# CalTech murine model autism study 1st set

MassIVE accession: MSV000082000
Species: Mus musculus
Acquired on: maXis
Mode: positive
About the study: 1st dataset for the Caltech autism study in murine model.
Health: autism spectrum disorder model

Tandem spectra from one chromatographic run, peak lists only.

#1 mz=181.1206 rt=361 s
83.045 12
95.084 11
98.977 44
120.998 10
121.104 8
134.999 18
135.114 22
139.995 10
141.959 9
158.012 31
159.957 15
161.031 11
163.122 10
181.120 100

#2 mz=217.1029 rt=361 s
98.976 9
130.049 14
130.998 9
134.964 12
147.989 9
156.888 9
157.978 10
163.978 10
173.978 11
176.964 18
188.079 11
200.038 11
209.033 18
217.101 100

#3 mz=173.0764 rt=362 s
88.013 13
114.052 9
116.968 7
121.009 9
122.015 9
127.023 11
145.110 9
145.966 14
145.987 7
146.010 7
149.913 8
149.958 7
151.936 16
173.076 100

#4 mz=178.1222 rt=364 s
91.053 6
119.050 14
128.995 12
135.001 8
138.091 8
145.021 11
148.079 11
152.072 38
160.007 7
160.966 9
160.998 7
162.014 9
168.970 7
178.120 100

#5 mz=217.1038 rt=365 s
120.036 8
125.096 9
128.982 7
140.000 13
147.032 7
152.969 7
169.020 7
191.024 7
192.995 10
197.133 9
199.131 6
205.033 7
206.066 12
217.104 100

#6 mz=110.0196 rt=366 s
78.001 29
78.999 27
85.998 26
87.004 100
88.997 30
96.012 45
97.006 8
97.029 28
97.998 30
98.015 63
99.013 58

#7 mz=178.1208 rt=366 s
84.960 9
91.054 7
116.985 8
119.048 7
136.904 4
137.963 7
166.067 7
176.003 10
178.123 100

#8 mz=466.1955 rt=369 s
207.094 9
220.992 8
238.958 6
285.120 22
287.129 6
291.123 6
297.118 10
327.055 7
343.127 10
404.166 7
406.180 17
407.178 7
438.525 13
466.193 100

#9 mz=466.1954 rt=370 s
135.005 21
166.083 21
208.906 14
283.075 17
285.131 15
353.024 13
374.921 12
383.008 18
386.038 15
390.145 17
406.171 19
436.035 17
442.995 15
466.194 100

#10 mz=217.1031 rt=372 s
105.032 9
117.067 6
117.090 8
128.990 13
149.001 8
155.973 11
157.024 9
176.997 6
195.009 8
204.053 7
205.023 11
210.983 7
212.972 7
217.103 100

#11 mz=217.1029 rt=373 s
98.979 12
117.038 8
126.042 13
144.957 11
158.011 12
159.006 8
159.073 9
173.985 14
174.951 8
174.973 13
177.993 13
189.087 9
207.950 17
217.102 100

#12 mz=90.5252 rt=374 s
77.998 38
79.019 27
87.004 100
88.020 5

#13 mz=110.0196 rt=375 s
87.002 100
87.031 41
88.008 40
96.006 31
99.012 78

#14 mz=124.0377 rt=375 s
78.017 1
78.035 2
80.049 6
83.059 3
84.958 3
97.048 2
99.952 3
106.004 3
113.935 2
113.962 4
114.953 2
115.969 2
124.038 100

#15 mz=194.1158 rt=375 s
89.048 15
109.958 13
124.092 19
135.042 100
136.069 10
152.965 12
163.036 11
171.027 10
171.960 10
172.989 12
178.989 10
184.013 12
190.962 8
194.114 80

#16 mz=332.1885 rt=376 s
154.120 14
172.133 13
178.123 12
181.037 16
194.080 12
218.951 12
256.015 15
258.108 15
259.100 16
295.066 13
315.234 13
319.131 12
330.191 13
332.191 100

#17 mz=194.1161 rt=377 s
80.952 12
83.020 17
117.050 14
124.991 13
135.040 11
143.082 9
146.994 13
149.014 9
152.010 16
157.061 11
170.970 13
174.997 9
177.088 8
194.114 100

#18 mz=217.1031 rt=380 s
100.988 21
131.084 14
140.000 20
152.062 15
152.963 11
175.913 11
176.987 15
177.010 23
191.101 14
192.061 15
193.001 29
193.023 16
195.087 10
217.103 100

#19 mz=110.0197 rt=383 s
78.000 21
86.005 16
87.004 100
89.008 14
95.014 30
96.008 21
98.015 24
99.010 22
100.029 14
110.016 16

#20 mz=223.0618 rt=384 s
80.947 20
114.951 20
124.934 16
163.037 18
164.030 15
192.023 15
196.029 24
200.981 14
202.089 20
207.027 62
208.980 16
209.015 25
210.012 16
223.059 100

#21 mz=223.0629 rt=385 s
119.041 17
137.960 16
149.012 16
163.039 18
179.983 17
183.001 14
184.010 17
191.002 39
199.981 15
201.094 23
201.985 17
207.035 57
209.016 27
223.062 100

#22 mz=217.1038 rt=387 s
98.974 6
107.034 6
108.021 6
145.009 7
150.979 6
151.941 16
154.044 8
157.007 8
160.004 7
164.022 7
174.990 9
193.922 7
196.810 7
217.104 100

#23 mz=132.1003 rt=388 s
86.095 100
89.013 10
101.003 12
108.912 7
110.011 7
110.911 6
113.959 9
118.979 7
120.022 7
132.102 47

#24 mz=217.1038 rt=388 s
100.991 6
140.000 13
158.009 15
177.015 6
184.058 8
184.945 4
192.994 6
193.994 12
195.970 6
205.070 8
217.102 100

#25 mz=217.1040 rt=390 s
128.985 11
132.969 8
134.958 12
142.021 7
147.049 7
154.975 7
171.031 7
174.990 13
175.025 8
176.023 11
192.976 7
197.997 7
204.940 8
217.103 100

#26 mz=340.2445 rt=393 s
81.067 6
85.026 11
97.102 8
130.932 7
132.011 17
142.014 7
224.164 6
254.143 7
281.051 9
307.181 6
308.990 10
324.235 7
338.164 7
340.246 100

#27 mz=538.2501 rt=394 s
104.103 6
184.072 13
498.489 23
502.232 25
503.246 8
505.234 6
509.678 7
509.994 11
512.980 7
518.324 26
520.239 25
521.250 8
536.340 8
538.249 100

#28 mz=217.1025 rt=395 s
81.043 7
84.957 6
119.086 6
132.956 7
157.008 6
158.013 5
159.005 7
172.014 6
173.978 4
174.942 4
174.975 6
194.002 9
207.117 10
217.104 100

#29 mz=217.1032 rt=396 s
98.974 10
100.993 15
140.002 10
146.990 22
148.001 13
151.932 10
156.951 12
171.943 10
179.026 15
191.966 11
193.017 10
195.098 10
205.031 12
217.103 100

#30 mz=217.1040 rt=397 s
133.898 7
134.884 7
134.963 5
135.923 8
135.968 6
136.933 7
154.965 8
174.982 7
176.975 9
183.035 8
192.973 6
210.987 8
215.026 6
217.103 100

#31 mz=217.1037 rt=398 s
84.962 8
98.974 13
135.000 6
144.973 6
157.007 5
164.145 6
173.943 6
174.979 6
174.999 8
175.954 8
176.981 5
187.085 6
212.994 9
217.104 100

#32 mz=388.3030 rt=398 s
85.027 13
93.033 6
111.047 6
129.939 6
161.056 6
191.179 12
203.984 7
233.189 7
256.011 7
264.934 6
284.210 7
321.979 7
386.291 48
388.307 100

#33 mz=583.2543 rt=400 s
143.000 9
155.087 9
220.115 10
248.931 10
269.130 12
297.121 37
299.141 22
299.970 9
300.147 8
470.994 15
494.982 15
510.225 10
570.341 8
583.257 100

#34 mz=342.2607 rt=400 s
85.028 33
224.980 7
226.083 5
230.077 8
247.231 6
262.014 6
262.098 6
266.070 7
283.181 10
284.879 5
287.127 5
301.043 6
318.895 6
342.263 100

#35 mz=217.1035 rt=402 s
80.050 13
93.075 12
116.985 10
128.985 12
132.962 9
134.961 25
151.937 11
154.042 11
174.995 17
181.116 8
184.017 15
190.082 9
193.025 8
217.102 100

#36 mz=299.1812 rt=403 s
123.074 10
125.032 13
146.999 13
186.100 11
199.058 12
202.117 11
212.125 12
228.246 13
235.000 12
260.120 11
274.926 13
283.185 14
287.195 11
299.184 100

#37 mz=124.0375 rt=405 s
79.041 5
80.049 4
90.947 3
96.043 2
99.947 2
106.029 3
112.022 3
124.038 100

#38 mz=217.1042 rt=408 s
97.989 8
127.977 6
134.952 6
139.008 7
155.975 7
156.906 9
163.117 13
170.975 11
174.101 7
177.006 10
193.023 7
195.022 8
211.059 7
217.106 100

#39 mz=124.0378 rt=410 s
80.051 3
113.961 1
115.962 4
122.023 2
124.038 100

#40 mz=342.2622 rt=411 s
85.029 11
98.103 6
107.086 8
140.994 12
209.152 6
213.911 7
214.980 7
239.041 6
240.232 17
258.012 7
274.972 6
295.008 6
307.105 6
342.266 100

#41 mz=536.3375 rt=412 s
85.026 12
104.107 21
116.856 12
184.074 87
185.077 17
203.950 14
330.908 14
403.219 14
442.736 14
472.120 13
500.756 14
518.326 100
519.331 40
536.334 23

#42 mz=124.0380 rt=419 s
78.030 3
80.050 5
113.007 3
113.961 2
116.970 6
120.920 2
124.037 100

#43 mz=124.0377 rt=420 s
78.033 2
80.046 4
81.054 1
106.026 2
124.038 100

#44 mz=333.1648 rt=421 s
97.063 55
118.072 61
151.110 53
220.875 67
236.981 53
251.115 61
259.966 59
264.961 53
282.092 76
284.134 53
309.896 51
314.082 53
320.121 100
323.295 76

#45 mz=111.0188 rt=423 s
77.996 22
84.944 10
87.002 100
88.002 15
89.016 18
99.011 62
99.949 12
100.017 50
101.907 8
109.017 12

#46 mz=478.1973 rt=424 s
169.078 3
175.086 4
183.092 3
201.100 3
269.128 5
297.121 15
344.136 3
390.180 5
450.206 12
451.201 4
460.190 10
461.182 3
463.172 5
478.198 100

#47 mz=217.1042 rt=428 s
92.899 6
115.949 8
116.002 7
129.973 4
151.935 13
155.971 5
174.950 6
174.988 7
196.086 6
205.070 14
206.108 7
209.031 5
215.247 8
217.103 100

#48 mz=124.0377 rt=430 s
88.022 2
106.024 5
113.960 3
119.019 4
124.038 100

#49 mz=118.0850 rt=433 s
76.932 9
101.017 12
115.154 10
118.086 100

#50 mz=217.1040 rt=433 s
79.008 8
98.983 6
133.929 7
140.006 11
149.018 13
159.002 6
174.956 12
176.983 7
177.007 11
177.078 13
184.055 16
187.944 13
217.102 100

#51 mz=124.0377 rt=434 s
84.959 1
95.953 1
101.028 3
114.965 4
115.963 2
122.084 2
124.038 100

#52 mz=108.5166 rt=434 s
87.513 12
96.008 9
98.012 10
98.512 100

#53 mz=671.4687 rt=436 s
86.094 9
129.100 16
145.008 7
180.109 8
186.125 19
434.942 8
435.333 10
441.426 7
538.449 12
566.423 15
595.170 7
652.982 7
668.335 8
671.469 100

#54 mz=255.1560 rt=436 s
89.058 11
109.099 13
140.993 12
176.984 11
195.138 10
200.099 13
204.931 10
206.085 12
221.100 10
237.129 10
246.119 11
248.995 11
250.998 13
255.157 100

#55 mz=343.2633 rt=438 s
133.169 9
149.129 9
153.021 11
163.149 14
193.997 13
203.175 10
240.241 13
264.936 10
283.134 9
283.244 9
319.383 18
319.930 11
325.247 17
343.264 100

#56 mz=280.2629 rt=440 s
79.055 11
95.085 6
97.068 6
97.082 6
98.973 6
187.144 6
191.022 7
198.044 6
200.039 7
210.236 6
250.253 9
256.002 12
262.245 7
280.264 100

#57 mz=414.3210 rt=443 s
85.025 12
119.086 6
128.114 3
186.811 3
215.188 3
259.077 3
266.082 3
269.005 3
360.078 4
367.197 3
373.133 4
397.697 3
412.302 16
414.324 100

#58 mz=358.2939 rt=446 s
85.027 25
87.032 4
99.984 4
139.108 4
145.105 4
197.186 7
203.007 4
255.988 4
283.992 4
298.975 5
309.057 5
333.149 4
351.937 4
358.296 100

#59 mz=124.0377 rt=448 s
80.049 3
83.061 5
84.948 3
101.009 2
110.015 3
113.044 3
113.963 4
115.958 2
124.038 100

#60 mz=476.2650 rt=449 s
107.086 8
119.084 83
120.088 13
129.052 7
135.053 5
135.079 23
179.109 4
281.137 11
391.039 4
415.165 5
415.210 100
416.216 19
434.123 5
476.266 24

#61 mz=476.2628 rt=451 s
85.958 7
119.084 100
120.088 11
129.055 18
135.003 6
135.079 20
136.085 6
258.123 6
281.131 14
415.152 6
415.213 92
416.221 14
446.195 6
476.265 30

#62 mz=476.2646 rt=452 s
120.087 23
135.076 28
179.008 15
220.951 15
225.082 17
244.934 16
281.137 19
324.956 14
386.692 14
415.215 100
416.219 32
465.135 14
465.672 14
476.264 52

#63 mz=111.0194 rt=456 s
77.994 46
79.000 100
87.001 92
88.002 77
89.002 32
90.006 34
91.019 56
92.085 37
96.007 77
97.009 41
98.021 41
99.012 38
100.010 75
108.995 38

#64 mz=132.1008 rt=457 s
86.095 100
98.020 10
100.014 5
112.016 7
120.024 19
132.099 95

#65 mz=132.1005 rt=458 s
74.929 6
86.095 71
87.100 8
92.009 5
113.961 3
115.959 6
124.943 6
132.100 100

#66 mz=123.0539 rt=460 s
78.031 3
80.050 4
99.949 3
113.964 2
115.961 2
123.055 100

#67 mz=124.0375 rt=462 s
78.033 2
80.052 2
116.969 1
122.012 2
124.038 100

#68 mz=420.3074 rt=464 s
81.068 12
85.027 17
93.068 6
152.039 5
156.077 6
166.867 6
296.898 5
305.199 5
308.986 5
337.009 6
371.661 5
380.263 5
418.317 4
420.312 100

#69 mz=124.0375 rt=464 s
74.936 2
78.033 2
80.048 4
96.047 2
104.855 2
113.964 2
124.038 100

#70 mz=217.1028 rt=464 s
108.089 10
141.056 13
146.997 11
151.934 11
156.086 8
158.934 9
161.006 11
174.904 8
177.009 7
189.051 11
193.004 7
194.987 13
210.046 9
217.102 100

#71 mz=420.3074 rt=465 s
85.026 10
97.099 7
128.058 6
163.155 7
184.072 6
205.971 6
213.041 6
283.033 7
303.967 6
373.227 7
378.238 6
401.844 6
418.292 6
420.309 100

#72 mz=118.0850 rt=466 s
76.930 5
94.942 7
107.021 7
118.085 100

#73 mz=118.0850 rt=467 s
85.947 5
94.942 6
98.978 7
104.939 4
118.086 100

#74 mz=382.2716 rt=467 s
94.071 10
98.990 9
136.067 9
171.141 10
206.948 13
241.093 12
266.288 28
284.292 60
285.299 16
319.194 9
330.766 9
351.874 11
364.255 15
382.275 100

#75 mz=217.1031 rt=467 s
118.010 12
132.962 7
134.976 13
140.000 7
146.993 8
151.009 8
174.977 8
175.017 11
176.985 12
193.017 8
196.086 11
204.056 8
213.061 9
217.102 100

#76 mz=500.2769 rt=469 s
92.057 11
104.105 18
123.117 11
131.085 13
137.104 12
253.912 18
328.260 17
359.253 26
455.207 13
457.031 11
481.058 12
482.264 18
491.774 13
500.279 100

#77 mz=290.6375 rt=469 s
104.104 67
118.925 44
136.926 58
143.019 45
159.091 41
166.095 64
180.958 47
184.074 83
202.053 58
206.074 41
236.988 71
249.989 41
282.141 100
289.126 41

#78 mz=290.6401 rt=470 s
119.085 70
130.027 79
135.930 100
139.077 60
156.029 60
156.890 55
180.940 60
181.022 74
184.070 74
200.909 57
250.958 64
256.948 77
260.132 81
289.117 94

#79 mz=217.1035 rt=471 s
98.975 9
130.006 9
133.925 9
138.999 11
142.941 7
148.985 12
157.009 9
158.994 13
175.103 7
175.987 7
176.975 8
193.933 7
194.003 8
217.102 100

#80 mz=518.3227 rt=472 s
104.106 18
124.999 14
173.021 7
184.073 84
185.070 7
186.080 8
283.034 6
335.254 14
415.213 6
431.222 13
457.240 24
483.833 6
516.310 31
518.324 100

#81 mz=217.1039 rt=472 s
115.939 10
129.965 10
133.928 12
148.001 12
171.159 7
174.992 8
175.038 9
176.964 8
183.992 11
185.087 10
193.002 9
194.984 8
196.927 8
217.101 100

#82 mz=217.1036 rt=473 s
133.924 8
133.937 10
133.968 5
151.974 6
152.975 7
153.932 5
157.888 7
174.899 9
174.953 9
175.952 7
176.106 6
177.025 10
189.114 8
217.101 100

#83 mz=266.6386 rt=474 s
104.103 46
148.010 38
156.036 37
156.889 45
162.949 49
175.005 52
180.948 38
184.073 100
192.960 48
193.103 42
194.955 42
212.993 80
224.095 49
254.113 46

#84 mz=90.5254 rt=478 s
80.508 9
83.995 10
87.002 100
87.504 11
88.003 43
88.277 5

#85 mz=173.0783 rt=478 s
116.928 17
130.056 9
131.929 8
133.922 7
149.961 4
150.013 10
153.955 10
160.053 9
161.018 10
173.077 100

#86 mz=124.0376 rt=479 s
78.022 1
79.039 3
80.050 4
84.959 2
96.045 4
103.010 4
112.942 2
113.939 1
113.961 4
116.959 2
124.038 100

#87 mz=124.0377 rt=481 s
78.036 2
80.047 1
106.027 2
111.002 1
115.960 2
124.038 100

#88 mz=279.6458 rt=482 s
95.084 20
112.988 22
124.998 41
133.098 29
136.930 100
162.948 41
173.916 24
184.069 68
192.958 41
227.040 20
240.098 90
241.105 21
271.148 21
274.996 20

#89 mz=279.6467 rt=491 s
88.038 24
104.108 54
118.921 41
125.001 26
131.004 40
136.930 57
154.941 41
158.037 42
184.070 100
192.953 38
198.969 38
210.966 48
240.100 47
271.139 28

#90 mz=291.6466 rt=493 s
88.036 39
91.053 25
104.105 18
106.048 23
118.919 40
136.929 20
154.942 30
162.946 47
184.073 100
192.961 30
210.972 28
216.983 20
217.159 16
255.138 19

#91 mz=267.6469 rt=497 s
118.917 23
119.926 14
131.004 14
136.928 23
162.943 20
167.047 13
168.033 15
180.954 19
181.022 13
184.075 46
185.077 19
225.905 17
240.098 100
258.823 15
